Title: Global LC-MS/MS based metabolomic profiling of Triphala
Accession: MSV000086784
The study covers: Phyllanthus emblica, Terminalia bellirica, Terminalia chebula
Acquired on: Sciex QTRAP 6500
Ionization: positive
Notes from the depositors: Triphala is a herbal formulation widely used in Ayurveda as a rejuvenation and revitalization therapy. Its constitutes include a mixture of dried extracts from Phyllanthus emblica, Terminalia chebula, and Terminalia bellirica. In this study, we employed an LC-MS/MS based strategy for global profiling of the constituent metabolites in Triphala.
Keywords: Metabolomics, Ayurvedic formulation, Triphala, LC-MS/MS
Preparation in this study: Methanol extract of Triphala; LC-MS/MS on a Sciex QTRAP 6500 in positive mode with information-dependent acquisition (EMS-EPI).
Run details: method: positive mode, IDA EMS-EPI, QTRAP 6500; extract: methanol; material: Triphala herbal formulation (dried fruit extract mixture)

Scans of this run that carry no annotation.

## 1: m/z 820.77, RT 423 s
BEGIN PEAKS
820.71 [1.000]
802.67 [0.322]
784.75 [0.062]
482.88 [0.076]
464.84 [0.050]
338.95 [0.061]
320.85 [0.109]
274.88 [0.050]
246.97 [0.050]
220.98 [0.100]
END PEAKS

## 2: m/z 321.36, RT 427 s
BEGIN PEAKS
302.85 [1.000]
284.93 [0.149]
276.92 [0.244]
274.90 [0.213]
258.93 [0.115]
256.91 [0.241]
246.93 [0.123]
231.01 [0.137]
228.97 [0.124]
200.92 [0.133]
END PEAKS

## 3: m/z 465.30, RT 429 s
BEGIN PEAKS
384.83 [0.076]
320.97 [0.044]
302.87 [0.686]
276.95 [1.000]
274.88 [0.053]
258.90 [0.267]
256.98 [0.039]
247.04 [0.048]
240.96 [0.057]
230.94 [0.191]
END PEAKS

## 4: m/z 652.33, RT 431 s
BEGIN PEAKS
464.89 [0.351]
428.90 [0.052]
384.92 [0.086]
362.91 [0.047]
320.84 [0.242]
302.87 [0.161]
276.88 [1.000]
258.95 [0.191]
230.98 [0.043]
END PEAKS

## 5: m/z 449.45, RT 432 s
BEGIN PEAKS
236.99 [0.082]
152.98 [1.000]
124.93 [0.122]
78.92 [0.040]
END PEAKS

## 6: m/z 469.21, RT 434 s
BEGIN PEAKS
468.92 [1.000]
450.89 [0.242]
316.88 [0.022]
238.01 [0.021]
237.07 [0.023]
155.02 [0.136]
153.97 [0.143]
153.00 [0.368]
126.07 [0.016]
124.96 [0.042]
END PEAKS

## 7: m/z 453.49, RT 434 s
BEGIN PEAKS
453.80 [1.000]
435.94 [0.176]
425.89 [0.123]
408.01 [0.439]
390.90 [0.035]
342.98 [0.088]
152.92 [0.439]
127.99 [0.105]
END PEAKS

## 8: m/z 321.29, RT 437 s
BEGIN PEAKS
302.88 [1.000]
284.88 [0.161]
276.89 [0.332]
274.99 [0.140]
256.89 [0.338]
230.97 [0.068]
203.06 [0.086]
200.98 [0.195]
172.95 [0.112]
144.96 [0.062]
END PEAKS

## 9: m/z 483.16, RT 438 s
BEGIN PEAKS
482.88 [1.000]
473.81 [0.070]
464.92 [0.113]
320.86 [0.100]
276.85 [0.035]
230.97 [0.048]
221.00 [0.104]
203.02 [0.102]
193.02 [0.063]
147.02 [0.033]
END PEAKS

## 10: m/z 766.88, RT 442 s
BEGIN PEAKS
766.69 [1.000]
464.89 [0.032]
452.85 [0.009]
446.89 [0.039]
302.88 [0.156]
276.87 [0.162]
275.76 [0.008]
258.98 [0.038]
231.06 [0.016]
202.90 [0.011]
END PEAKS

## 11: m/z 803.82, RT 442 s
BEGIN PEAKS
803.78 [1.000]
785.71 [0.018]
616.79 [0.157]
446.93 [0.121]
338.87 [0.018]
314.97 [0.087]
302.89 [0.073]
276.90 [0.246]
258.96 [0.028]
153.01 [0.112]
END PEAKS

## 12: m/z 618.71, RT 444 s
BEGIN PEAKS
618.82 [1.000]
448.89 [0.101]
278.88 [0.024]
236.95 [0.038]
152.98 [0.505]
127.07 [0.020]
125.02 [0.050]
END PEAKS

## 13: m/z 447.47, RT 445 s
BEGIN PEAKS
447.84 [0.137]
302.85 [0.213]
277.98 [0.166]
276.90 [1.000]
258.94 [0.521]
246.98 [0.076]
230.98 [0.367]
212.99 [0.112]
157.00 [0.085]
127.07 [0.114]
END PEAKS

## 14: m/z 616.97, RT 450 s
BEGIN PEAKS
616.82 [1.000]
575.64 [0.041]
446.77 [0.096]
302.86 [0.112]
276.90 [0.161]
258.90 [0.041]
231.04 [0.028]
214.87 [0.022]
152.95 [0.350]
125.16 [0.075]
END PEAKS

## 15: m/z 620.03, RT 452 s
BEGIN PEAKS
619.87 [1.000]
449.84 [0.105]
448.93 [0.025]
153.98 [0.121]
153.00 [0.364]
124.97 [0.050]
END PEAKS

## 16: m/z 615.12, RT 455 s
BEGIN PEAKS
614.87 [1.000]
596.91 [0.119]
470.79 [0.059]
452.86 [0.295]
444.90 [0.054]
443.87 [0.045]
435.02 [0.047]
426.85 [0.323]
408.81 [0.052]
152.94 [0.073]
END PEAKS

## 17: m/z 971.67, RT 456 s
BEGIN PEAKS
971.63 [1.000]
953.51 [0.029]
784.69 [0.228]
614.76 [0.100]
470.82 [0.092]
452.84 [0.236]
445.05 [0.065]
426.84 [0.179]
338.89 [0.023]
152.97 [0.063]
END PEAKS

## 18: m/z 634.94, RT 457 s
BEGIN PEAKS
634.79 [1.000]
616.83 [0.142]
464.90 [0.034]
320.88 [0.036]
274.92 [0.016]
220.94 [0.049]
218.98 [0.013]
203.03 [0.043]
193.03 [0.016]
152.99 [0.101]
END PEAKS

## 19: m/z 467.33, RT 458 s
BEGIN PEAKS
448.90 [0.033]
296.89 [0.153]
153.00 [1.000]
127.06 [0.033]
125.03 [0.097]
78.95 [0.038]
END PEAKS

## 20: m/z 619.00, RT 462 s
BEGIN PEAKS
618.80 [1.000]
600.85 [0.020]
448.92 [0.219]
153.00 [0.571]
125.00 [0.047]
END PEAKS

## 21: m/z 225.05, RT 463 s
BEGIN PEAKS
225.01 [1.000]
206.92 [0.082]
165.09 [0.146]
164.11 [0.045]
162.95 [0.054]
152.05 [0.069]
151.02 [0.039]
132.00 [0.321]
103.84 [0.030]
76.83 [0.089]
END PEAKS

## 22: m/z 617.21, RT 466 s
BEGIN PEAKS
616.82 [1.000]
446.89 [0.045]
320.76 [0.020]
302.87 [0.059]
276.89 [0.290]
275.02 [0.016]
258.93 [0.080]
231.00 [0.044]
214.95 [0.014]
152.99 [0.157]
END PEAKS

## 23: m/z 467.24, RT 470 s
BEGIN PEAKS
466.90 [0.729]
448.98 [0.074]
296.89 [0.104]
171.00 [0.045]
152.98 [1.000]
125.02 [0.099]
END PEAKS

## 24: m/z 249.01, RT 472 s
BEGIN PEAKS
248.99 [1.000]
240.06 [0.031]
230.94 [0.039]
220.99 [0.027]
207.01 [0.086]
179.02 [0.166]
150.97 [0.156]
147.03 [0.031]
132.96 [0.056]
104.97 [0.027]
END PEAKS

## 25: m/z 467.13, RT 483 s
BEGIN PEAKS
466.88 [1.000]
448.85 [0.307]
296.89 [0.060]
260.89 [0.045]
152.99 [0.896]
124.96 [0.074]
78.85 [0.028]
END PEAKS

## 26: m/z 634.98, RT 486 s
BEGIN PEAKS
634.77 [1.000]
616.88 [0.034]
464.88 [0.199]
446.88 [0.016]
320.90 [0.051]
230.91 [0.015]
221.02 [0.031]
203.00 [0.024]
153.00 [0.215]
125.02 [0.018]
END PEAKS

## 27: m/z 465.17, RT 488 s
BEGIN PEAKS
464.91 [1.000]
446.88 [0.069]
320.96 [0.085]
248.96 [0.055]
246.99 [0.064]
230.90 [0.060]
221.04 [0.125]
202.95 [0.124]
175.06 [0.055]
147.13 [0.046]
END PEAKS

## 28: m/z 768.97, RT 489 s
BEGIN PEAKS
768.75 [1.000]
598.79 [0.112]
466.82 [0.021]
449.00 [0.034]
302.86 [0.046]
276.91 [0.075]
258.93 [0.015]
153.67 [0.015]
152.98 [0.292]
124.96 [0.027]
END PEAKS

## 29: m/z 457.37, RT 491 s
BEGIN PEAKS
456.98 [0.355]
439.15 [0.040]
304.90 [0.172]
153.00 [1.000]
125.01 [0.114]
END PEAKS

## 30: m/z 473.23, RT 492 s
BEGIN PEAKS
472.92 [1.000]
454.87 [0.096]
436.84 [0.026]
418.97 [0.030]
302.80 [0.141]
284.87 [0.037]
256.98 [0.022]
228.94 [0.025]
153.00 [0.247]
125.00 [0.034]
END PEAKS

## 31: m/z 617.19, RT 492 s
BEGIN PEAKS
616.82 [1.000]
598.83 [0.050]
472.87 [0.025]
454.89 [0.086]
302.82 [0.135]
276.93 [0.176]
258.93 [0.074]
230.92 [0.040]
152.99 [0.670]
125.00 [0.065]
END PEAKS

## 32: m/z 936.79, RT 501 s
BEGIN PEAKS
936.62 [1.000]
766.76 [0.049]
596.83 [0.126]
578.78 [0.029]
552.85 [0.018]
470.79 [0.074]
452.87 [0.190]
444.86 [0.019]
426.87 [0.265]
153.00 [0.054]
END PEAKS

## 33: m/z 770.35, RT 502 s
BEGIN PEAKS
599.80 [0.682]
598.90 [0.105]
449.95 [0.082]
303.74 [0.099]
302.87 [0.205]
277.91 [0.183]
276.89 [0.233]
153.99 [0.289]
152.98 [1.000]
124.94 [0.113]
END PEAKS

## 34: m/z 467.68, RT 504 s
BEGIN PEAKS
467.88 [0.864]
449.98 [0.148]
316.64 [0.094]
297.88 [0.074]
237.84 [0.051]
236.88 [0.051]
205.01 [0.085]
153.99 [0.409]
153.02 [1.000]
125.04 [0.054]
END PEAKS

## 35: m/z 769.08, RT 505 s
BEGIN PEAKS
768.73 [1.000]
598.81 [0.179]
384.96 [0.015]
302.87 [0.084]
276.95 [0.106]
261.00 [0.021]
258.88 [0.024]
152.98 [0.413]
126.95 [0.021]
124.97 [0.018]
END PEAKS

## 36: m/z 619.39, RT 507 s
BEGIN PEAKS
448.92 [0.319]
278.92 [0.081]
277.90 [0.076]
260.95 [0.048]
236.97 [0.037]
153.93 [0.045]
153.00 [1.000]
125.01 [0.147]
END PEAKS

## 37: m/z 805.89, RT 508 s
BEGIN PEAKS
805.72 [1.000]
770.76 [0.157]
618.85 [0.110]
617.90 [0.024]
616.79 [0.029]
278.89 [0.048]
277.91 [0.043]
276.94 [0.090]
154.06 [0.025]
153.01 [0.215]
END PEAKS

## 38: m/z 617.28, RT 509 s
BEGIN PEAKS
302.81 [0.207]
297.09 [0.037]
276.90 [0.742]
258.94 [0.249]
240.92 [0.041]
231.07 [0.115]
187.08 [0.053]
152.95 [1.000]
124.96 [0.131]
96.94 [0.047]
END PEAKS

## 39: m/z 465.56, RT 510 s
BEGIN PEAKS
465.92 [0.664]
303.82 [0.263]
302.86 [0.522]
277.90 [0.339]
276.86 [1.000]
259.95 [0.161]
259.11 [0.212]
241.12 [0.084]
230.91 [0.088]
127.01 [0.150]
END PEAKS

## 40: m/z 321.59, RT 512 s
BEGIN PEAKS
321.89 [1.000]
303.86 [0.329]
302.85 [0.234]
277.93 [0.219]
276.86 [0.080]
275.86 [0.129]
259.01 [0.083]
258.08 [0.105]
247.96 [0.080]
174.00 [0.095]
END PEAKS

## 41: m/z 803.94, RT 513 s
BEGIN PEAKS
803.78 [1.000]
616.80 [0.140]
464.95 [0.099]
410.85 [0.036]
386.87 [0.069]
314.90 [0.039]
302.83 [0.134]
276.93 [0.347]
258.91 [0.046]
153.01 [0.171]
END PEAKS

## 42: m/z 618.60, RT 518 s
BEGIN PEAKS
618.76 [1.000]
448.87 [0.239]
278.97 [0.024]
237.00 [0.114]
191.00 [0.031]
152.98 [0.781]
124.99 [0.084]
END PEAKS

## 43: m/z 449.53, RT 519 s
BEGIN PEAKS
449.83 [0.161]
236.97 [0.043]
154.07 [0.148]
152.99 [1.000]
124.98 [0.132]
78.89 [0.058]
END PEAKS

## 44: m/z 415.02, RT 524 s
BEGIN PEAKS
414.93 [1.000]
396.87 [0.227]
366.93 [0.156]
360.97 [0.106]
348.82 [0.086]
336.94 [0.210]
322.82 [0.107]
308.76 [0.156]
282.93 [0.342]
153.00 [0.087]
END PEAKS

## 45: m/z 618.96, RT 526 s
BEGIN PEAKS
618.81 [1.000]
448.92 [0.161]
152.99 [0.704]
124.93 [0.054]
END PEAKS

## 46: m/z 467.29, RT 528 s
BEGIN PEAKS
448.91 [0.069]
296.88 [0.099]
152.98 [1.000]
124.96 [0.109]
78.91 [0.037]
END PEAKS

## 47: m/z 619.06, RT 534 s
BEGIN PEAKS
618.80 [1.000]
448.89 [0.168]
304.88 [0.032]
152.97 [0.924]
124.97 [0.071]
END PEAKS

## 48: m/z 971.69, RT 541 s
BEGIN PEAKS
971.64 [1.000]
784.76 [0.727]
152.93 [0.108]
END PEAKS

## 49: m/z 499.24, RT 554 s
BEGIN PEAKS
498.93 [1.000]
489.89 [0.300]
480.95 [0.175]
413.91 [0.165]
412.92 [0.068]
404.88 [0.073]
394.79 [0.102]
155.02 [0.053]
153.93 [0.184]
152.99 [0.927]
END PEAKS

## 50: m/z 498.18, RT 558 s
BEGIN PEAKS
497.88 [0.798]
488.84 [0.196]
479.85 [0.070]
412.84 [0.235]
376.78 [0.073]
190.99 [0.062]
154.12 [0.220]
153.02 [1.000]
124.96 [0.092]
78.84 [0.086]
END PEAKS

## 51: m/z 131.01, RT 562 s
BEGIN PEAKS
131.02 [1.000]
112.92 [0.178]
102.85 [0.396]
96.75 [0.022]
89.85 [0.081]
76.91 [0.365]
72.71 [0.109]
71.77 [0.104]
END PEAKS

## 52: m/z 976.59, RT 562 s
BEGIN PEAKS
976.65 [1.000]
806.51 [0.161]
788.73 [0.241]
771.83 [0.104]
770.90 [0.043]
636.60 [0.065]
484.80 [0.046]
454.62 [0.052]
357.92 [0.054]
152.99 [0.193]
END PEAKS

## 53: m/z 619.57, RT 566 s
BEGIN PEAKS
619.83 [0.681]
619.18 [0.408]
449.81 [0.043]
448.89 [0.043]
447.77 [0.063]
237.03 [0.031]
153.92 [0.254]
152.99 [1.000]
125.00 [0.041]
END PEAKS

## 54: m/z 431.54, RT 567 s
BEGIN PEAKS
431.21 [1.000]
422.52 [0.073]
419.40 [0.094]
413.12 [0.062]
410.87 [0.188]
395.88 [0.083]
358.08 [0.052]
257.16 [0.052]
190.92 [0.042]
153.01 [0.128]
END PEAKS

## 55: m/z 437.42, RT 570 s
BEGIN PEAKS
304.85 [1.000]
289.92 [0.099]
272.93 [0.262]
245.99 [0.206]
244.93 [0.175]
241.00 [0.198]
231.01 [0.226]
218.91 [0.099]
213.03 [0.167]
184.93 [0.182]
END PEAKS

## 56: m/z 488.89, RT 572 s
BEGIN PEAKS
488.90 [1.000]
479.92 [0.427]
471.01 [0.084]
412.73 [0.164]
403.89 [0.290]
403.33 [0.102]
190.99 [0.071]
164.97 [0.150]
153.01 [0.810]
124.97 [0.126]
END PEAKS

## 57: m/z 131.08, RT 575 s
BEGIN PEAKS
131.01 [1.000]
112.88 [0.098]
102.86 [0.500]
101.81 [0.031]
89.76 [0.094]
76.84 [0.452]
72.70 [0.054]
71.77 [0.055]
END PEAKS

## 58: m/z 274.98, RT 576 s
BEGIN PEAKS
275.00 [1.000]
256.82 [0.037]
233.96 [0.030]
200.04 [0.021]
162.12 [0.020]
131.01 [0.333]
109.01 [0.025]
102.87 [0.213]
80.93 [0.091]
76.92 [0.066]
END PEAKS

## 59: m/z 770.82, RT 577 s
BEGIN PEAKS
770.75 [1.000]
600.78 [0.101]
448.88 [0.085]
388.92 [0.048]
304.77 [0.018]
260.92 [0.019]
236.95 [0.043]
153.00 [0.562]
124.96 [0.036]
END PEAKS

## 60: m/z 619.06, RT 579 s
BEGIN PEAKS
618.84 [1.000]
448.87 [0.230]
278.99 [0.036]
236.98 [0.073]
152.99 [0.858]
125.01 [0.086]
END PEAKS

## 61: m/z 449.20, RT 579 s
BEGIN PEAKS
448.88 [0.927]
316.90 [1.000]
284.88 [0.184]
256.93 [0.142]
201.09 [0.048]
END PEAKS

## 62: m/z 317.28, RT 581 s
BEGIN PEAKS
301.82 [0.472]
284.87 [0.578]
256.94 [1.000]
245.98 [0.131]
228.96 [0.108]
224.95 [0.078]
217.98 [0.078]
200.98 [0.139]
173.07 [0.117]
144.98 [0.103]
END PEAKS

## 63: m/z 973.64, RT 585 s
BEGIN PEAKS
973.63 [1.000]
802.99 [0.026]
786.73 [0.496]
785.45 [0.026]
775.61 [0.015]
616.80 [0.020]
320.78 [0.020]
302.76 [0.020]
153.02 [0.102]
END PEAKS

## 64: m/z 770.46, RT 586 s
BEGIN PEAKS
770.76 [1.000]
600.79 [0.102]
430.93 [0.025]
364.84 [0.019]
304.87 [0.041]
236.95 [0.078]
191.04 [0.028]
152.98 [0.505]
125.00 [0.048]
END PEAKS

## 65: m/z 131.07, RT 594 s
BEGIN PEAKS
131.02 [1.000]
112.76 [0.044]
104.77 [0.022]
102.88 [0.582]
76.87 [0.371]
72.82 [0.039]
71.79 [0.030]
END PEAKS

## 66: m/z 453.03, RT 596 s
BEGIN PEAKS
452.80 [1.000]
406.87 [0.148]
390.84 [0.045]
378.85 [0.133]
362.92 [0.076]
340.86 [0.024]
324.97 [0.020]
322.88 [0.076]
306.86 [0.025]
250.97 [0.028]
END PEAKS

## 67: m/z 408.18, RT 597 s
BEGIN PEAKS
408.03 [0.799]
389.99 [1.000]
372.04 [0.809]
343.95 [0.074]
224.12 [0.151]
178.08 [0.128]
135.99 [0.064]
130.94 [0.369]
102.86 [0.282]
69.94 [0.124]
END PEAKS

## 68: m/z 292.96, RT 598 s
BEGIN PEAKS
292.84 [1.000]
274.95 [0.175]
218.98 [0.225]
191.06 [0.230]
177.00 [0.104]
162.99 [0.212]
149.02 [0.072]
130.97 [0.683]
102.83 [0.245]
76.82 [0.139]
END PEAKS

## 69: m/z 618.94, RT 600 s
BEGIN PEAKS
618.85 [0.685]
448.89 [0.100]
237.00 [0.086]
190.91 [0.037]
153.00 [1.000]
124.98 [0.070]
END PEAKS

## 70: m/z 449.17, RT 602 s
BEGIN PEAKS
448.96 [1.000]
316.80 [0.209]
287.86 [0.027]
286.92 [0.821]
284.88 [0.049]
256.89 [0.048]
200.97 [0.026]
153.01 [0.383]
125.00 [0.034]
END PEAKS

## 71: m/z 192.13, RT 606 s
BEGIN PEAKS
192.11 [1.000]
132.98 [0.052]
117.05 [0.013]
104.99 [0.274]
102.94 [0.043]
89.90 [0.019]
88.93 [0.028]
78.92 [0.052]
76.84 [0.102]
END PEAKS

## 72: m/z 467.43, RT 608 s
BEGIN PEAKS
467.15 [1.000]
458.63 [0.392]
449.93 [0.122]
153.00 [0.054]
END PEAKS

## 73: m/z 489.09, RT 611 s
BEGIN PEAKS
488.86 [0.887]
484.78 [0.056]
471.07 [0.074]
358.82 [0.181]
357.80 [0.051]
206.96 [0.109]
154.00 [0.056]
153.00 [1.000]
124.92 [0.100]
78.97 [0.047]
END PEAKS

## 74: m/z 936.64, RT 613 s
BEGIN PEAKS
936.64 [1.000]
784.75 [0.118]
766.69 [0.024]
596.76 [0.014]
470.89 [0.022]
452.80 [0.148]
426.95 [0.137]
336.84 [0.014]
153.00 [0.229]
124.92 [0.025]
END PEAKS

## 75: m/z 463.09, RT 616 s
BEGIN PEAKS
462.90 [0.796]
330.88 [1.000]
315.94 [0.092]
300.83 [0.033]
298.83 [0.179]
270.94 [0.079]
252.96 [0.031]
227.98 [0.038]
224.92 [0.061]
END PEAKS

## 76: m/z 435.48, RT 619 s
BEGIN PEAKS
417.00 [0.829]
361.04 [0.123]
342.99 [0.323]
325.00 [0.113]
317.03 [0.225]
225.01 [0.166]
167.09 [0.067]
132.00 [1.000]
105.98 [0.093]
103.92 [0.073]
END PEAKS

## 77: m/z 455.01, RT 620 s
BEGIN PEAKS
454.88 [1.000]
302.87 [0.341]
284.98 [0.032]
274.95 [0.024]
256.98 [0.084]
200.93 [0.026]
172.94 [0.024]
152.99 [0.311]
124.98 [0.050]
78.85 [0.020]
END PEAKS

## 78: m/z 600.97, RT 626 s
BEGIN PEAKS
600.76 [0.951]
430.85 [0.089]
304.79 [0.034]
261.02 [0.093]
237.01 [0.040]
190.97 [0.036]
152.99 [1.000]
124.95 [0.114]
END PEAKS

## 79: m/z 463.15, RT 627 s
BEGIN PEAKS
462.96 [0.920]
330.95 [1.000]
315.86 [0.283]
300.82 [0.130]
298.86 [0.194]
270.84 [0.089]
252.99 [0.088]
227.96 [0.049]
224.96 [0.095]
END PEAKS

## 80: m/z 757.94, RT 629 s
BEGIN PEAKS
757.79 [1.000]
587.85 [0.026]
340.88 [0.019]
326.79 [0.010]
280.95 [0.027]
154.00 [0.101]
153.01 [0.295]
146.98 [0.014]
126.01 [0.012]
124.94 [0.022]
END PEAKS

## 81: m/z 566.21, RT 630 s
BEGIN PEAKS
565.88 [0.368]
512.65 [0.067]
486.83 [0.473]
480.86 [0.729]
395.90 [0.656]
342.80 [0.347]
190.92 [0.477]
162.95 [0.096]
153.06 [1.000]
125.03 [0.137]
END PEAKS

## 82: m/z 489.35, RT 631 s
BEGIN PEAKS
396.86 [0.368]
358.80 [0.719]
352.92 [0.126]
239.03 [0.086]
206.91 [0.255]
180.10 [0.229]
153.97 [0.137]
152.99 [1.000]
146.95 [0.111]
124.94 [0.103]
END PEAKS

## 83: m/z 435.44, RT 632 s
BEGIN PEAKS
416.99 [0.998]
343.05 [1.000]
325.01 [0.060]
317.04 [0.225]
269.00 [0.083]
225.09 [0.101]
132.02 [0.562]
106.04 [0.091]
103.95 [0.039]
END PEAKS

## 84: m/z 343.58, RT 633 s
BEGIN PEAKS
302.72 [0.161]
300.00 [0.107]
133.00 [0.393]
132.00 [1.000]
103.91 [0.259]
92.86 [0.125]
76.84 [0.152]
END PEAKS

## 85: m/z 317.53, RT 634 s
BEGIN PEAKS
317.88 [1.000]
302.73 [0.065]
301.81 [0.051]
298.80 [0.051]
285.85 [0.054]
256.97 [0.123]
228.99 [0.065]
224.96 [0.466]
132.10 [0.354]
105.96 [0.942]
END PEAKS

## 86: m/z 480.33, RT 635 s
BEGIN PEAKS
480.03 [1.000]
459.92 [0.045]
435.00 [0.850]
417.00 [0.333]
343.00 [0.229]
325.01 [0.032]
317.05 [0.176]
225.05 [0.040]
132.01 [0.213]
105.97 [0.045]
END PEAKS

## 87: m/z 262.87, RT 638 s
BEGIN PEAKS
262.93 [1.000]
245.03 [0.168]
217.09 [0.033]
202.99 [0.109]
181.02 [0.337]
171.01 [0.035]
152.99 [0.024]
147.03 [0.031]
125.05 [0.039]
115.00 [0.079]
END PEAKS

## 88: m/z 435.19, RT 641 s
BEGIN PEAKS
434.98 [0.388]
417.01 [0.438]
360.97 [0.289]
343.01 [0.280]
286.97 [0.118]
269.04 [0.110]
225.03 [0.215]
150.03 [0.196]
131.98 [1.000]
106.02 [0.224]
END PEAKS

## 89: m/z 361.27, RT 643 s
BEGIN PEAKS
361.01 [0.115]
342.97 [0.040]
317.09 [0.032]
268.97 [0.079]
224.98 [0.106]
149.96 [0.225]
131.99 [1.000]
105.97 [0.280]
76.85 [0.057]
END PEAKS

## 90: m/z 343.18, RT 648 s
BEGIN PEAKS
342.92 [1.000]
324.97 [0.159]
314.93 [0.037]
268.96 [0.073]
225.00 [0.082]
131.97 [0.553]
114.81 [0.032]
106.05 [0.052]
103.84 [0.062]
76.82 [0.034]
END PEAKS

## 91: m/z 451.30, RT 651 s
BEGIN PEAKS
451.16 [1.000]
433.13 [0.115]
407.16 [0.073]
405.21 [0.159]
201.11 [0.054]
187.13 [0.035]
173.18 [0.031]
145.13 [0.055]
119.04 [0.037]
104.89 [0.039]
END PEAKS

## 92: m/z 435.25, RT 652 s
BEGIN PEAKS
435.03 [0.632]
417.02 [0.960]
389.14 [0.057]
360.96 [0.069]
342.92 [1.000]
324.78 [0.138]
317.09 [0.253]
224.95 [0.126]
132.01 [0.661]
105.94 [0.184]
END PEAKS

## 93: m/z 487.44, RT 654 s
BEGIN PEAKS
487.09 [1.000]
469.08 [0.251]
451.07 [0.195]
443.10 [0.112]
387.16 [0.107]
201.14 [0.105]
158.99 [0.182]
145.04 [0.127]
131.05 [0.200]
105.02 [0.215]
END PEAKS

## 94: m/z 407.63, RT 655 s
BEGIN PEAKS
389.22 [0.521]
387.00 [0.415]
213.18 [0.362]
201.11 [0.372]
187.20 [0.543]
157.27 [0.425]
145.10 [1.000]
131.08 [0.425]
129.06 [0.968]
104.99 [0.425]
END PEAKS

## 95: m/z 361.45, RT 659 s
BEGIN PEAKS
361.06 [0.082]
342.92 [0.038]
286.89 [0.038]
268.97 [0.122]
225.03 [0.198]
150.03 [0.162]
131.99 [1.000]
106.00 [0.324]
103.89 [0.032]
76.86 [0.038]
END PEAKS

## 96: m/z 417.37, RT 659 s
BEGIN PEAKS
417.00 [1.000]
398.92 [0.010]
342.94 [0.014]
324.95 [0.022]
181.07 [0.011]
150.03 [0.021]
131.98 [0.247]
106.00 [0.105]
103.83 [0.015]
76.88 [0.011]
END PEAKS

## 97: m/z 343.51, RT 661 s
BEGIN PEAKS
325.04 [0.195]
298.89 [0.115]
175.10 [0.091]
132.88 [0.063]
132.01 [1.000]
106.05 [0.070]
103.83 [0.119]
92.94 [0.086]
76.91 [0.089]
74.89 [0.144]
END PEAKS

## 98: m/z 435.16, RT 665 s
BEGIN PEAKS
434.99 [0.816]
416.98 [0.701]
361.01 [0.417]
342.98 [0.405]
286.94 [0.110]
269.02 [0.120]
225.01 [0.161]
149.99 [0.138]
132.00 [1.000]
105.97 [0.212]
END PEAKS

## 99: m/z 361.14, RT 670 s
BEGIN PEAKS
360.96 [0.506]
343.00 [0.179]
316.97 [0.055]
287.01 [0.061]
268.94 [0.057]
243.06 [0.039]
224.95 [0.150]
150.00 [0.198]
132.01 [1.000]
106.01 [0.302]
END PEAKS

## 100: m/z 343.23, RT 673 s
BEGIN PEAKS
342.97 [1.000]
324.95 [0.140]
268.98 [0.064]
254.96 [0.053]
191.07 [0.057]
132.00 [0.461]
106.04 [0.046]
92.88 [0.053]
76.80 [0.058]
74.89 [0.081]
END PEAKS

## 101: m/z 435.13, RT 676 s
BEGIN PEAKS
434.99 [0.990]
417.01 [0.862]
360.98 [0.344]
343.01 [0.472]
317.02 [0.174]
286.94 [0.070]
268.97 [0.096]
225.01 [0.223]
132.01 [1.000]
105.98 [0.184]
END PEAKS

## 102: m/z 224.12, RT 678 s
BEGIN PEAKS
224.08 [1.000]
209.99 [0.022]
208.04 [0.017]
206.01 [0.016]
138.96 [0.022]
137.97 [0.021]
102.86 [0.014]
92.96 [0.033]
90.93 [0.101]
76.91 [0.128]
END PEAKS

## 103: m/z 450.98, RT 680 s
BEGIN PEAKS
450.91 [1.000]
280.97 [0.188]
262.94 [0.088]
244.93 [0.037]
222.96 [0.060]
220.95 [0.048]
152.98 [0.954]
125.02 [0.133]
111.00 [0.062]
82.86 [0.060]
END PEAKS

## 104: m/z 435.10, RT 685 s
BEGIN PEAKS
435.01 [0.932]
416.98 [0.773]
360.98 [0.296]
342.97 [0.501]
317.02 [0.193]
268.99 [0.117]
225.05 [0.135]
150.01 [0.106]
132.03 [1.000]
105.99 [0.250]
END PEAKS

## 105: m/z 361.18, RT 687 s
BEGIN PEAKS
360.99 [0.966]
342.96 [0.146]
314.88 [0.056]
286.95 [0.127]
269.03 [0.108]
225.10 [0.173]
178.44 [0.062]
150.00 [0.177]
132.00 [1.000]
106.03 [0.446]
END PEAKS

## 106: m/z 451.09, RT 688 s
BEGIN PEAKS
450.87 [1.000]
262.95 [0.079]
152.99 [0.801]
125.05 [0.158]
111.00 [0.064]
107.00 [0.027]
END PEAKS

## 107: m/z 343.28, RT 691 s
BEGIN PEAKS
342.96 [1.000]
324.98 [0.159]
268.94 [0.080]
224.87 [0.079]
220.90 [0.071]
131.97 [0.560]
106.01 [0.136]
92.85 [0.057]
76.86 [0.113]
74.82 [0.061]
END PEAKS

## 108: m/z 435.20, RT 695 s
BEGIN PEAKS
434.99 [1.000]
417.01 [0.863]
361.00 [0.384]
342.97 [0.593]
324.94 [0.114]
317.03 [0.171]
268.97 [0.110]
225.00 [0.189]
132.00 [0.978]
106.05 [0.150]
END PEAKS

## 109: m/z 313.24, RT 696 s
BEGIN PEAKS
312.98 [1.000]
285.04 [0.036]
203.08 [0.200]
151.05 [0.073]
137.02 [0.404]
128.04 [0.070]
123.00 [0.193]
115.06 [0.047]
91.00 [0.041]
68.89 [0.031]
END PEAKS

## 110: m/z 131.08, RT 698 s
BEGIN PEAKS
131.03 [1.000]
112.88 [0.092]
102.87 [0.572]
89.91 [0.036]
76.88 [0.371]
72.73 [0.105]
71.63 [0.025]
END PEAKS

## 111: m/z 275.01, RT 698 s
BEGIN PEAKS
275.00 [1.000]
256.96 [0.046]
246.72 [0.021]
131.00 [0.396]
120.89 [0.023]
102.87 [0.135]
102.00 [0.021]
80.81 [0.046]
78.93 [0.027]
76.84 [0.067]
END PEAKS

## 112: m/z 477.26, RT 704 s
BEGIN PEAKS
477.01 [1.000]
459.01 [0.427]
403.05 [0.063]
385.02 [0.226]
342.97 [0.165]
225.03 [0.062]
150.00 [0.069]
132.00 [0.354]
105.97 [0.130]
80.95 [0.044]
END PEAKS

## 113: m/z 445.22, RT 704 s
BEGIN PEAKS
444.97 [1.000]
428.96 [0.054]
426.94 [0.090]
380.96 [0.034]
340.93 [0.053]
191.02 [0.026]
152.99 [0.260]
131.00 [0.509]
102.85 [0.219]
76.82 [0.024]
END PEAKS

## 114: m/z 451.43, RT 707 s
BEGIN PEAKS
451.15 [1.000]
433.15 [0.105]
407.25 [0.051]
405.20 [0.144]
199.12 [0.038]
159.07 [0.037]
145.08 [0.050]
131.02 [0.035]
119.04 [0.047]
105.01 [0.041]
END PEAKS

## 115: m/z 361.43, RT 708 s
BEGIN PEAKS
343.06 [0.055]
269.02 [0.092]
225.05 [0.214]
167.05 [0.052]
149.99 [0.149]
132.02 [1.000]
106.80 [0.031]
105.99 [0.319]
104.00 [0.031]
76.94 [0.074]
END PEAKS

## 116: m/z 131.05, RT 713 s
BEGIN PEAKS
131.04 [1.000]
102.86 [0.710]
76.86 [0.430]
END PEAKS

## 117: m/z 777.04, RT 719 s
BEGIN PEAKS
776.98 [1.000]
758.95 [0.208]
685.04 [0.074]
666.94 [0.058]
659.01 [0.062]
417.02 [0.536]
342.98 [0.060]
324.95 [0.138]
225.01 [0.041]
132.03 [0.099]
END PEAKS

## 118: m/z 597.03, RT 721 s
BEGIN PEAKS
596.86 [1.000]
426.96 [0.337]
279.00 [0.050]
260.91 [0.031]
236.99 [0.153]
191.04 [0.025]
153.00 [0.671]
131.00 [0.608]
124.98 [0.079]
102.85 [0.183]
END PEAKS
